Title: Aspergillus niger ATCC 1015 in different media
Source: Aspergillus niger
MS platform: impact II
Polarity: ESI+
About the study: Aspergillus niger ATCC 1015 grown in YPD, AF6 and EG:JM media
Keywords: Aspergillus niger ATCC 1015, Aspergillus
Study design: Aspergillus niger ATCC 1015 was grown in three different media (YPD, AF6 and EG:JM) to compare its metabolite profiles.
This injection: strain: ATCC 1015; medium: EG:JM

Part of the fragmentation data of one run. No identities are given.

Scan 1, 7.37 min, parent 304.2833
BEGIN PEAKS
118.082,"3201"
121.058,"3730"
122.075,"10000"
128.865,"3433"
129.067,"2377"
140.983,"2344"
144.861,"2871"
148.930,"2377"
161.090,"2739"
164.869,"2773"
166.940,"3762"
167.952,"2443"
170.021,"3037"
170.861,"2573"
172.857,"7192"
175.011,"3037"
176.939,"2705"
177.859,"2476"
184.859,"2344"
189.019,"2937"
194.936,"7461"
200.865,"6567"
204.932,"6797"
208.879,"5117"
210.077,"4355"
210.876,"3003"
212.868,"2607"
212.948,"3201"
213.051,"2410"
215.125,"2542"
238.884,"3499"
242.245,"7393"
246.220,"2639"
256.264,"6470"
286.271,"2476"
304.283,"3367"
END PEAKS

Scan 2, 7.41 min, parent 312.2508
BEGIN PEAKS
121.096,"3630"
122.018,"1528"
123.074,"1560"
123.110,"1528"
129.064,"3281"
133.095,"3726"
135.075,"1625"
135.113,"2007"
147.111,"3535"
149.090,"2070"
155.102,"2581"
159.112,"1910"
160.107,"1560"
161.090,"1481"
161.127,"2341"
165.123,"2039"
168.864,"1958"
171.112,"2612"
173.127,"2532"
182.119,"1465"
189.159,"1688"
195.132,"1736"
196.095,"1783"
211.119,"10000"
225.838,"1481"
226.069,"1512"
233.188,"1958"
241.194,"2803"
245.222,"1512"
247.202,"1863"
256.260,"2803"
268.909,"1768"
270.281,"1942"
275.196,"2834"
277.217,"2023"
293.209,"1704"
END PEAKS

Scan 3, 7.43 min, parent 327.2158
BEGIN PEAKS
124.105,"2435"
125.089,"2693"
131.080,"2971"
133.095,"2257"
135.113,"2356"
137.054,"1980"
145.096,"2456"
147.111,"2852"
149.091,"7031"
149.126,"3308"
151.107,"3723"
154.118,"2773"
155.102,"10000"
157.097,"1980"
159.074,"2952"
159.111,"5229"
161.092,"2910"
163.109,"2732"
167.102,"2732"
169.117,"3425"
177.087,"2100"
181.117,"2297"
186.143,"2971"
193.152,"2456"
201.044,"2356"
215.885,"2059"
227.198,"4534"
227.839,"2158"
228.200,"2554"
235.834,"3704"
243.171,"2178"
247.202,"6138"
251.195,"2732"
275.198,"2278"
277.214,"3525"
279.095,"2198"
END PEAKS

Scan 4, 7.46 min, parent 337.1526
BEGIN PEAKS
137.128,"833"
149.091,"779"
169.117,"773"
170.112,"1123"
172.131,"1322"
177.158,"815"
181.118,"827"
181.154,"815"
187.091,"761"
194.113,"894"
196.091,"755"
220.128,"833"
235.165,"797"
243.207,"2065"
259.202,"960"
261.219,"2090"
272.873,"870"
279.230,"7217"
282.277,"767"
289.177,"1111"
290.207,"942"
293.105,"803"
294.240,"1063"
296.257,"3206"
305.209,"779"
306.209,"773"
309.157,"833"
320.219,"761"
321.207,"785"
321.314,"851"
323.232,"791"
333.203,"887"
334.142,"1449"
334.204,"1027"
334.233,"10000"
335.237,"2693"
END PEAKS

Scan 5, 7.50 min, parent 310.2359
BEGIN PEAKS
147.111,"489"
151.106,"752"
152.102,"442"
161.128,"569"
165.122,"530"
167.139,"500"
179.102,"1763"
179.138,"942"
181.118,"522"
193.118,"684"
195.133,"483"
241.192,"472"
243.207,"641"
247.202,"795"
249.218,"804"
259.204,"880"
261.219,"1517"
265.213,"474"
272.875,"445"
275.198,"2786"
276.201,"521"
277.214,"10000"
278.217,"1937"
278.243,"477"
279.229,"1777"
289.093,"782"
291.193,"975"
292.225,"1061"
293.209,"3472"
294.214,"578"
294.240,"1696"
295.225,"6890"
296.226,"1196"
307.104,"1046"
308.222,"593"
310.235,"883"
END PEAKS

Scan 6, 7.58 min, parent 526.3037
BEGIN PEAKS
120.076,"679"
136.070,"1538"
137.073,"373"
171.144,"1890"
199.140,"3674"
200.143,"483"
219.146,"4875"
220.150,"298"
233.984,"266"
235.141,"4468"
236.144,"745"
247.141,"9614"
248.144,"1835"
263.137,"7241"
264.140,"908"
273.195,"530"
277.214,"283"
283.142,"7690"
284.145,"1583"
289.188,"278"
295.098,"334"
301.188,"612"
311.137,"10000"
312.140,"2129"
313.143,"277"
317.185,"651"
337.189,"682"
346.211,"2045"
347.215,"253"
362.207,"1046"
365.184,"996"
395.149,"378"
397.153,"240"
410.208,"1606"
411.210,"444"
464.251,"354"
END PEAKS

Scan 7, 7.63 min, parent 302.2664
BEGIN PEAKS
121.094,"573"
128.867,"728"
132.934,"870"
133.093,"573"
133.934,"544"
143.854,"615"
148.931,"651"
158.925,"969"
163.071,"679"
164.913,"1004"
168.859,"735"
169.115,"693"
169.984,"750"
170.021,"594"
172.859,"1124"
173.863,"848"
175.010,"637"
176.144,"785"
176.925,"601"
184.859,"559"
190.871,"1153"
194.110,"721"
194.937,"2129"
199.857,"1004"
200.862,"573"
203.932,"523"
204.932,"1202"
212.234,"771"
217.857,"948"
224.233,"884"
226.050,"990"
227.196,"863"
241.212,"10000"
242.217,"1761"
256.260,"3054"
257.264,"771"
END PEAKS

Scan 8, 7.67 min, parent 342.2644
BEGIN PEAKS
121.097,"2512"
129.065,"950"
130.919,"1078"
131.080,"1335"
133.097,"1989"
135.112,"1820"
138.090,"1078"
141.086,"1078"
141.952,"1483"
147.113,"1840"
149.092,"1702"
149.127,"2285"
153.086,"1316"
155.079,"950"
155.101,"2888"
159.076,"1365"
159.112,"1365"
163.144,"1791"
164.146,"1197"
165.122,"1514"
169.117,"1167"
170.112,"1395"
176.926,"2067"
179.101,"1384"
179.138,"1375"
195.135,"1582"
214.800,"1187"
215.172,"950"
226.120,"1177"
231.207,"1118"
240.229,"10000"
241.232,"3018"
273.184,"1157"
277.214,"1572"
297.286,"1127"
308.291,"1781"
END PEAKS

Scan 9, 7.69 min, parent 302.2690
BEGIN PEAKS
113.055,"2881"
126.872,"2201"
128.865,"4077"
132.934,"5503"
135.038,"2266"
140.995,"2136"
142.091,"2297"
151.106,"4983"
158.925,"3074"
159.112,"2362"
160.879,"2201"
166.047,"2297"
171.112,"3074"
172.856,"10000"
176.927,"5532"
181.012,"2266"
181.149,"2297"
182.882,"2201"
184.999,"2330"
192.138,"2201"
194.936,"4758"
195.934,"2588"
197.044,"2717"
200.055,"2297"
202.873,"2556"
204.932,"6377"
210.077,"4595"
224.234,"4465"
227.863,"2913"
232.946,"2266"
236.965,"2233"
238.889,"2297"
250.176,"2297"
256.259,"3948"
264.024,"2233"
282.281,"2717"
END PEAKS

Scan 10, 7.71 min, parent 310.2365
BEGIN PEAKS
119.081,"712"
121.096,"1747"
131.079,"974"
135.074,"622"
137.090,"2742"
139.106,"558"
141.085,"1035"
147.111,"906"
149.018,"592"
149.090,"1326"
151.107,"777"
153.085,"493"
155.101,"768"
159.111,"897"
162.828,"472"
163.107,"1155"
165.123,"2240"
173.126,"652"
175.108,"472"
179.137,"1094"
181.117,"1111"
185.888,"622"
191.138,"476"
193.117,"571"
193.156,"764"
207.136,"511"
227.879,"541"
237.876,"511"
247.203,"1339"
268.261,"10000"
269.265,"725"
275.197,"1730"
276.200,"687"
277.213,"841"
278.217,"472"
293.207,"1073"
END PEAKS

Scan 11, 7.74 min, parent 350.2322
BEGIN PEAKS
127.088,"379"
143.120,"241"
155.101,"242"
157.136,"397"
158.113,"298"
171.152,"236"
172.127,"485"
189.163,"263"
199.183,"471"
203.179,"285"
213.200,"673"
227.122,"287"
227.195,"270"
227.216,"731"
231.212,"277"
236.124,"572"
241.232,"669"
255.248,"351"
259.242,"438"
261.019,"224"
273.258,"303"
277.215,"236"
278.246,"304"
292.226,"273"
301.290,"217"
309.293,"834"
311.311,"9253"
312.313,"2184"
313.309,"428"
329.322,"10000"
330.325,"3022"
331.324,"530"
332.217,"255"
347.332,"302"
348.212,"563"
350.229,"1821"
END PEAKS

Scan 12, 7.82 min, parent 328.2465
BEGIN PEAKS
123.076,"3828"
123.112,"5806"
125.091,"4463"
135.111,"3635"
137.091,"6855"
139.107,"3342"
141.085,"6758"
147.111,"3000"
149.091,"3708"
151.106,"9072"
155.101,"6196"
159.113,"3416"
162.828,"4878"
163.070,"3367"
165.123,"5732"
172.128,"3828"
172.857,"2732"
173.128,"5464"
177.122,"5635"
179.139,"7417"
181.117,"4097"
181.154,"7876"
183.134,"2976"
190.835,"3171"
193.154,"2732"
195.134,"3025"
205.081,"2903"
207.827,"5391"
227.835,"3196"
227.880,"3391"
263.199,"4072"
268.262,"3611"
277.214,"10000"
277.834,"3416"
293.209,"3000"
326.340,"3828"
END PEAKS

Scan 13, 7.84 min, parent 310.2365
BEGIN PEAKS
119.080,"2834"
121.095,"3303"
123.111,"2703"
131.081,"2012"
133.097,"3833"
135.110,"4346"
137.090,"3230"
143.079,"2114"
147.111,"3906"
149.019,"2615"
149.092,"4993"
149.127,"2966"
151.108,"2776"
155.101,"4729"
157.095,"1836"
161.090,"2438"
161.128,"2864"
163.105,"3450"
165.123,"7051"
169.117,"3936"
171.113,"2158"
177.122,"3745"
179.138,"6108"
181.120,"2849"
183.135,"2085"
191.103,"2747"
192.134,"4656"
195.134,"7915"
196.135,"2262"
210.144,"2878"
215.177,"2114"
247.202,"4141"
268.263,"2056"
275.199,"10000"
277.213,"2379"
293.210,"4626"
END PEAKS

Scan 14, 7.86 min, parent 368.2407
BEGIN PEAKS
135.111,"1986"
140.981,"1603"
149.053,"1603"
149.092,"1934"
151.092,"3555"
154.116,"1986"
164.064,"1759"
165.086,"2264"
171.132,"2700"
176.104,"2510"
176.138,"1672"
193.120,"1586"
194.112,"4128"
195.925,"1672"
205.155,"1899"
206.112,"7334"
210.106,"4199"
223.126,"1586"
223.163,"1672"
235.115,"3833"
238.213,"1586"
247.963,"1655"
252.118,"1777"
253.998,"2839"
268.261,"10000"
270.243,"1516"
277.210,"1638"
291.196,"1847"
293.210,"1864"
306.165,"1498"
308.293,"6792"
320.253,"1847"
324.324,"2091"
325.327,"1689"
334.233,"4006"
335.240,"1794"
END PEAKS

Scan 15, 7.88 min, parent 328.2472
BEGIN PEAKS
109.095,"4026"
119.080,"2913"
121.097,"9658"
123.075,"3105"
125.090,"2783"
131.080,"3040"
133.096,"7944"
137.090,"4133"
147.113,"4861"
149.092,"8760"
149.127,"6016"
151.105,"3511"
154.118,"4241"
161.128,"2698"
162.827,"3789"
164.868,"4111"
165.124,"5073"
167.137,"7515"
168.136,"2634"
168.862,"2805"
173.128,"2869"
175.143,"4626"
179.139,"4155"
180.864,"3406"
182.112,"2849"
193.154,"2571"
195.134,"10000"
207.829,"2805"
209.827,"2805"
221.148,"2720"
249.219,"3511"
275.198,"4668"
277.213,"8672"
277.834,"4346"
284.293,"3340"
291.193,"2935"
END PEAKS

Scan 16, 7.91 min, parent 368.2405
BEGIN PEAKS
131.922,"1213"
136.068,"1281"
149.128,"2520"
151.092,"3450"
155.101,"1334"
167.946,"1401"
169.010,"1254"
170.033,"1698"
176.137,"2615"
179.098,"1226"
181.119,"1495"
181.998,"1388"
182.150,"1388"
191.104,"1819"
192.015,"1321"
194.110,"7695"
206.112,"2520"
210.005,"1981"
220.127,"1685"
225.921,"1226"
227.055,"1294"
227.195,"1213"
231.173,"1254"
234.105,"1482"
236.124,"1765"
251.105,"1482"
252.118,"2642"
262.222,"1199"
268.260,"8438"
280.150,"1698"
293.209,"1523"
304.150,"1307"
306.275,"2102"
308.293,"10000"
309.297,"2871"
365.221,"1294"
END PEAKS

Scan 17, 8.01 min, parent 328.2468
BEGIN PEAKS
119.081,"1418"
121.099,"814"
123.075,"2241"
125.090,"1971"
133.096,"2812"
135.111,"5918"
145.095,"1205"
147.111,"2881"
149.091,"1100"
149.128,"1246"
151.070,"1285"
151.107,"3188"
152.110,"895"
153.122,"6123"
154.125,"1556"
161.091,"915"
161.128,"1620"
162.828,"847"
163.108,"2161"
165.122,"10000"
166.126,"1588"
167.137,"1121"
171.113,"1564"
175.145,"810"
177.122,"1544"
179.138,"4143"
181.118,"8022"
182.120,"1056"
193.155,"1234"
198.143,"1088"
223.130,"1003"
231.208,"1455"
247.202,"983"
249.217,"1669"
259.202,"1350"
277.214,"5376"
END PEAKS

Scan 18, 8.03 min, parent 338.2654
BEGIN PEAKS
121.058,"3157"
135.110,"4448"
145.096,"4258"
147.111,"6235"
149.091,"6694"
149.130,"3193"
151.107,"4678"
154.117,"3157"
154.999,"3650"
158.926,"3042"
163.144,"3347"
164.867,"3081"
171.130,"3535"
173.128,"7720"
175.107,"4031"
177.088,"3193"
186.902,"4524"
191.923,"3765"
193.117,"3308"
210.218,"3347"
210.886,"3269"
215.030,"3081"
219.855,"3574"
221.851,"3232"
223.165,"8135"
225.999,"3879"
237.866,"3879"
240.229,"6162"
246.029,"3003"
259.169,"4563"
261.220,"3535"
273.845,"3347"
280.262,"4067"
297.290,"5591"
336.251,"10000"
338.266,"5591"
END PEAKS

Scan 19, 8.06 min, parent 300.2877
BEGIN PEAKS
119.081,"1382"
124.894,"745"
135.112,"1102"
137.090,"875"
139.071,"1252"
144.861,"734"
147.111,"2603"
151.080,"810"
158.112,"929"
159.111,"789"
160.915,"778"
162.129,"1080"
166.998,"983"
169.118,"756"
169.989,"756"
170.862,"886"
171.075,"1231"
172.859,"3164"
175.877,"810"
176.925,"950"
189.860,"2333"
194.109,"897"
197.862,"853"
200.863,"939"
204.933,"1707"
210.076,"1771"
217.193,"1102"
240.266,"10000"
241.269,"2625"
244.262,"756"
254.281,"1102"
277.989,"972"
282.274,"1102"
296.295,"1004"
298.311,"1199"
300.289,"4341"
END PEAKS

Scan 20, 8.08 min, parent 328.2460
BEGIN PEAKS
121.096,"1475"
123.076,"484"
131.079,"461"
133.096,"1920"
135.076,"1644"
135.111,"864"
137.090,"519"
139.070,"684"
139.105,"422"
147.112,"746"
149.091,"1489"
151.106,"2463"
153.086,"510"
153.122,"727"
154.117,"583"
157.098,"521"
161.092,"446"
161.130,"427"
162.828,"798"
165.122,"2112"
167.102,"834"
167.138,"787"
168.133,"1121"
175.108,"467"
179.139,"10000"
180.142,"1406"
181.118,"1194"
193.154,"1018"
195.134,"3457"
196.137,"433"
207.170,"898"
217.190,"412"
247.203,"1003"
249.830,"416"
277.214,"1899"
293.209,"471"
END PEAKS

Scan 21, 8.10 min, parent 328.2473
BEGIN PEAKS
119.080,"558"
121.096,"1127"
123.075,"661"
127.106,"615"
131.080,"1110"
133.096,"1881"
135.075,"1615"
135.111,"775"
139.069,"880"
139.106,"569"
147.111,"1198"
149.091,"1072"
151.106,"1494"
153.124,"615"
155.138,"686"
161.128,"626"
163.106,"486"
165.123,"1395"
167.102,"869"
167.138,"677"
168.133,"567"
179.139,"10000"
180.141,"1198"
181.118,"801"
181.154,"833"
193.155,"1213"
195.134,"3320"
205.154,"450"
207.171,"649"
247.204,"1351"
259.204,"908"
277.214,"1406"
278.216,"590"
284.293,"4897"
285.297,"555"
326.247,"496"
END PEAKS

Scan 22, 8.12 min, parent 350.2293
BEGIN PEAKS
113.074,"1042"
121.059,"1418"
127.089,"1404"
136.070,"1245"
137.100,"1448"
147.111,"1606"
151.090,"1085"
155.080,"1838"
155.102,"2402"
163.108,"1953"
168.860,"1317"
170.862,"1100"
172.129,"1288"
172.857,"1071"
175.108,"1172"
181.028,"1765"
187.106,"1448"
190.969,"1057"
194.109,"1172"
201.159,"1433"
205.118,"1418"
211.002,"1346"
227.195,"3560"
231.006,"1201"
232.127,"1866"
234.106,"10000"
252.078,"1259"
262.142,"1100"
269.100,"1071"
275.197,"1461"
277.214,"1129"
289.786,"1085"
295.272,"1158"
299.784,"1143"
305.299,"1129"
333.085,"1100"
END PEAKS

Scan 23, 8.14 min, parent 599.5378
BEGIN PEAKS
140.064,"233"
172.128,"233"
194.111,"433"
227.058,"265"
258.277,"7173"
259.280,"1361"
262.026,"238"
268.063,"213"
272.293,"10000"
272.322,"282"
273.297,"1887"
277.212,"475"
278.081,"238"
279.232,"238"
288.251,"484"
290.208,"269"
294.240,"221"
311.290,"316"
334.234,"204"
336.249,"503"
338.264,"765"
349.166,"351"
350.231,"223"
351.181,"275"
END PEAKS

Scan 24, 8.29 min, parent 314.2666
BEGIN PEAKS
117.065,"1506"
121.096,"1908"
123.075,"1252"
123.112,"986"
131.080,"1003"
133.095,"1864"
135.076,"1193"
135.112,"3350"
139.106,"2065"
145.095,"1122"
147.112,"1708"
149.090,"1843"
149.128,"1355"
151.106,"986"
155.102,"1610"
159.016,"5732"
159.112,"2817"
161.128,"1729"
163.106,"1360"
165.123,"1030"
169.118,"1951"
172.127,"975"
173.129,"997"
175.143,"1241"
177.124,"1528"
179.138,"1984"
183.133,"992"
219.171,"2417"
219.207,"1870"
240.266,"2319"
255.229,"4763"
261.219,"1317"
277.214,"1116"
294.215,"1431"
296.293,"10000"
297.296,"1577"
END PEAKS

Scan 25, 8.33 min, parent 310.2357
BEGIN PEAKS
121.094,"2269"
131.080,"2035"
135.075,"1853"
135.112,"2216"
137.092,"1547"
147.112,"4187"
149.091,"4421"
149.127,"2261"
151.107,"4675"
153.121,"2659"
155.101,"3743"
159.016,"10000"
159.113,"3354"
165.124,"2913"
167.137,"1547"
173.127,"1627"
175.107,"1547"
175.143,"1555"
177.122,"2197"
179.139,"2585"
181.118,"2043"
183.136,"1935"
193.117,"4187"
195.134,"3137"
215.078,"1465"
237.875,"1672"
243.209,"2197"
247.203,"7686"
248.205,"1736"
275.199,"2415"
277.215,"2007"
279.230,"1600"
291.194,"4141"
293.209,"2759"
296.292,"3337"
308.218,"2576"
END PEAKS

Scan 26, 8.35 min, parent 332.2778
BEGIN PEAKS
119.080,"2137"
121.096,"2876"
131.080,"1868"
133.095,"3628"
135.074,"1923"
135.111,"1854"
136.078,"1398"
136.116,"1774"
147.112,"1639"
153.086,"2406"
155.102,"3010"
159.015,"2339"
163.143,"1478"
165.122,"2285"
165.977,"1398"
170.114,"1787"
175.108,"1478"
179.141,"2822"
180.073,"1398"
180.142,"1478"
183.031,"1505"
193.013,"2097"
193.153,"1425"
195.132,"1963"
195.168,"1465"
197.045,"1693"
212.235,"2971"
227.198,"2542"
231.209,"1936"
240.266,"9771"
241.269,"2419"
261.215,"1505"
269.245,"10000"
277.213,"3508"
278.220,"1545"
284.291,"3845"
END PEAKS

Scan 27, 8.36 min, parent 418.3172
BEGIN PEAKS
140.980,"2378"
147.083,"1993"
149.018,"1818"
151.091,"2412"
154.118,"2360"
154.978,"5508"
160.092,"2273"
165.052,"1888"
165.949,"2063"
169.014,"3235"
192.006,"1975"
194.111,"3093"
203.982,"2676"
212.035,"1941"
216.026,"1818"
224.032,"1765"
225.040,"3706"
226.050,"1993"
227.057,"4319"
228.085,"2063"
229.139,"2693"
230.142,"1748"
242.044,"1801"
244.058,"2534"
255.112,"5000"
261.220,"2360"
262.027,"2971"
268.061,"2203"
270.240,"10000"
271.242,"3025"
283.159,"1941"
296.061,"2028"
305.782,"1958"
325.046,"2534"
327.044,"2098"
342.176,"2080"
END PEAKS

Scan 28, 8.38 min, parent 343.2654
BEGIN PEAKS
119.081,"816"
121.095,"688"
125.090,"1295"
128.101,"1537"
137.091,"1243"
137.127,"925"
138.088,"868"
139.070,"2615"
139.107,"555"
142.118,"911"
145.097,"1162"
147.112,"934"
149.090,"873"
153.087,"911"
154.117,"607"
155.102,"2120"
156.097,"2012"
160.047,"782"
163.107,"735"
163.143,"901"
170.112,"607"
205.067,"1096"
240.229,"3657"
241.160,"550"
241.232,"1006"
245.223,"802"
247.166,"655"
269.190,"1119"
273.184,"565"
282.275,"602"
296.293,"10000"
297.297,"2467"
298.308,"617"
307.245,"1323"
325.291,"555"
340.358,"617"
END PEAKS

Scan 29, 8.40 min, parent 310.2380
BEGIN PEAKS
119.081,"1505"
121.096,"1368"
131.080,"1271"
133.096,"842"
135.075,"1081"
135.111,"1569"
145.096,"1384"
147.111,"721"
149.018,"3552"
149.091,"1262"
155.102,"1884"
159.016,"4326"
159.113,"1059"
161.091,"817"
161.129,"797"
163.107,"4915"
165.123,"4077"
167.102,"989"
169.118,"1625"
173.129,"1766"
177.123,"1680"
179.103,"844"
181.118,"4124"
182.121,"741"
183.132,"908"
191.140,"727"
193.119,"1326"
207.171,"803"
247.203,"10000"
248.207,"2012"
265.214,"878"
275.199,"2262"
291.194,"864"
293.209,"1738"
296.294,"1095"
308.223,"1323"
END PEAKS

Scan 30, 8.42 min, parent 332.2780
BEGIN PEAKS
119.083,"2208"
121.063,"2089"
121.097,"2490"
125.090,"3132"
131.079,"2852"
133.095,"3052"
135.075,"5220"
135.112,"3213"
136.116,"1827"
140.108,"2108"
142.118,"3032"
147.111,"3293"
149.091,"3896"
155.000,"2269"
155.102,"10000"
159.017,"4900"
163.108,"2249"
165.123,"2350"
172.857,"4819"
175.145,"1847"
179.102,"2429"
179.141,"2469"
180.141,"2310"
194.158,"2350"
210.111,"2249"
215.128,"2208"
220.130,"2671"
227.197,"3774"
249.829,"3574"
267.840,"4438"
274.913,"2148"
277.836,"2490"
282.313,"1868"
284.293,"9116"
285.297,"2791"
330.334,"6367"
END PEAKS

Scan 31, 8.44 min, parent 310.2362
BEGIN PEAKS
119.080,"1348"
121.096,"1204"
123.112,"969"
131.080,"2012"
133.097,"1356"
135.075,"921"
135.112,"969"
137.091,"1131"
145.096,"1555"
147.075,"1110"
147.112,"1216"
149.019,"1058"
149.092,"1342"
151.106,"1344"
155.102,"1250"
159.016,"2268"
159.112,"1555"
161.127,"784"
163.107,"3958"
165.086,"2510"
165.123,"2646"
167.055,"3872"
169.118,"1561"
177.124,"872"
179.102,"2903"
179.138,"2488"
181.118,"4009"
191.139,"900"
193.118,"1104"
229.191,"811"
247.203,"10000"
248.205,"2308"
265.214,"878"
275.199,"2415"
291.193,"1320"
293.210,"1564"
END PEAKS

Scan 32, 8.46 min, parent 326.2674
BEGIN PEAKS
119.083,"2206"
121.096,"5142"
123.111,"2505"
128.101,"3730"
131.079,"3582"
133.096,"6055"
135.075,"5806"
135.112,"2455"
147.112,"6519"
149.091,"2620"
149.126,"2886"
151.107,"2272"
153.086,"3499"
155.102,"3218"
156.096,"3035"
159.016,"3201"
159.110,"2239"
161.127,"3499"
162.828,"2903"
165.122,"7461"
168.134,"2256"
169.118,"6270"
173.130,"3018"
175.141,"2786"
179.139,"6104"
180.863,"2405"
181.153,"2837"
193.154,"3616"
195.133,"2372"
203.174,"2289"
215.884,"3730"
245.223,"2339"
277.212,"3896"
282.277,"5952"
282.314,"10000"
284.293,"4512"
END PEAKS

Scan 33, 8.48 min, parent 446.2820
BEGIN PEAKS
118.082,"588"
149.935,"621"
169.015,"928"
193.012,"566"
197.047,"698"
199.130,"676"
209.045,"665"
224.034,"681"
225.043,"582"
227.122,"676"
227.199,"582"
229.141,"840"
243.063,"1005"
249.076,"687"
254.092,"621"
254.243,"593"
262.008,"643"
262.028,"670"
270.148,"648"
276.044,"582"
283.262,"1379"
291.070,"687"
304.981,"621"
306.977,"1099"
311.161,"632"
327.065,"2659"
333.170,"588"
351.182,"670"
354.219,"10000"
355.222,"1973"
356.217,"3137"
357.219,"1071"
361.044,"1088"
363.041,"665"
369.298,"720"
446.283,"9790"
END PEAKS

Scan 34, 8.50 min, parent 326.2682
BEGIN PEAKS
119.080,"6992"
121.096,"8447"
123.074,"3010"
123.111,"4890"
133.095,"6802"
135.111,"8525"
137.091,"2883"
137.127,"2915"
139.070,"7163"
139.107,"6113"
147.112,"4592"
149.128,"3149"
154.118,"3557"
156.098,"4968"
161.127,"7788"
163.143,"4153"
165.086,"4185"
165.123,"4404"
167.057,"8403"
169.118,"4905"
172.857,"3088"
175.143,"5566"
179.139,"10000"
183.096,"3716"
185.065,"3010"
193.154,"3088"
195.051,"5234"
195.134,"4734"
200.124,"5752"
245.224,"3040"
263.235,"4358"
277.214,"5737"
280.143,"5190"
281.146,"3057"
282.312,"4014"
284.292,"2900"
END PEAKS

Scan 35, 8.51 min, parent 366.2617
BEGIN PEAKS
135.038,"1616"
147.075,"1578"
147.112,"1654"
153.086,"1636"
165.941,"2424"
170.113,"1954"
176.137,"1992"
177.160,"1786"
179.101,"2236"
180.018,"2330"
182.148,"2086"
185.008,"1522"
192.007,"3948"
192.024,"1936"
194.110,"7275"
209.827,"1522"
210.005,"1804"
220.004,"6431"
228.866,"1522"
238.013,"8799"
239.015,"1672"
242.794,"1692"
244.088,"1598"
244.791,"2350"
249.092,"2294"
252.114,"1578"
266.135,"1504"
268.261,"5864"
280.812,"2030"
297.132,"1560"
306.854,"1672"
308.294,"1804"
320.255,"10000"
321.256,"4229"
324.325,"3665"
325.331,"1936"
END PEAKS

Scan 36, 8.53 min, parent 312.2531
BEGIN PEAKS
121.096,"615"
131.080,"557"
133.059,"260"
133.096,"380"
135.074,"278"
135.112,"521"
145.097,"1005"
147.075,"291"
147.112,"535"
149.091,"2118"
151.070,"308"
151.107,"347"
153.086,"279"
155.101,"414"
159.016,"1406"
159.112,"328"
161.127,"511"
163.107,"796"
165.124,"458"
169.117,"613"
173.092,"316"
173.127,"364"
177.122,"428"
179.138,"1089"
180.142,"424"
181.118,"589"
191.102,"314"
195.134,"717"
229.192,"320"
232.009,"263"
247.203,"10000"
248.206,"2122"
255.230,"616"
257.188,"309"
275.198,"1091"
293.209,"325"
END PEAKS

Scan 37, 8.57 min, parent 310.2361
BEGIN PEAKS
121.096,"526"
131.080,"546"
133.096,"257"
135.075,"210"
135.112,"232"
145.096,"482"
147.112,"304"
149.091,"1516"
149.127,"214"
150.094,"287"
159.016,"233"
159.112,"202"
163.107,"506"
169.118,"571"
173.128,"259"
177.123,"285"
179.138,"991"
183.134,"251"
191.102,"352"
193.154,"298"
205.155,"203"
229.192,"292"
247.203,"10000"
248.206,"1984"
275.199,"812"
293.208,"210"
END PEAKS

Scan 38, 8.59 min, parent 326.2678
BEGIN PEAKS
109.094,"2104"
119.080,"4536"
121.097,"5628"
123.075,"2854"
123.112,"2786"
131.079,"2540"
133.096,"10000"
135.075,"2308"
135.111,"5723"
137.091,"2240"
139.107,"2350"
145.095,"4179"
147.111,"4427"
149.091,"4235"
149.128,"3183"
151.107,"4972"
153.085,"2910"
153.123,"2214"
155.102,"2526"
159.113,"2254"
161.128,"6107"
163.107,"2214"
163.143,"5723"
165.124,"3963"
167.102,"2678"
175.143,"3019"
179.138,"4124"
189.160,"2240"
219.207,"2132"
235.835,"2840"
245.222,"2540"
247.202,"3949"
277.213,"2062"
279.092,"2104"
282.278,"6285"
310.311,"2104"
END PEAKS

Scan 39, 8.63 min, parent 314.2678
BEGIN PEAKS
121.096,"3984"
123.075,"2949"
125.090,"1957"
131.925,"1957"
133.096,"2278"
135.112,"2412"
137.090,"1729"
139.070,"2463"
139.106,"1740"
141.122,"2008"
147.113,"2288"
149.091,"3179"
150.094,"2019"
151.106,"1812"
155.102,"3809"
159.015,"5444"
161.127,"1564"
163.107,"2371"
165.124,"2308"
169.117,"2412"
173.128,"3147"
179.138,"3955"
183.134,"9604"
183.170,"2443"
185.890,"1636"
197.151,"2236"
219.171,"5093"
233.186,"1925"
247.203,"8394"
248.207,"10000"
251.233,"2474"
255.229,"3208"
256.261,"2371"
261.219,"2568"
275.199,"1904"
295.226,"1719"
END PEAKS

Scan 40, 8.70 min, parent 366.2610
BEGIN PEAKS
154.094,"219"
161.127,"209"
165.087,"203"
169.013,"296"
176.142,"224"
178.959,"361"
192.007,"1555"
194.112,"413"
215.014,"272"
220.002,"467"
244.154,"203"
250.826,"205"
253.996,"383"
260.056,"201"
268.262,"226"
308.293,"248"
317.225,"276"
318.239,"385"
320.255,"10000"
321.258,"2325"
322.258,"209"
324.325,"1138"
366.262,"844"
END PEAKS
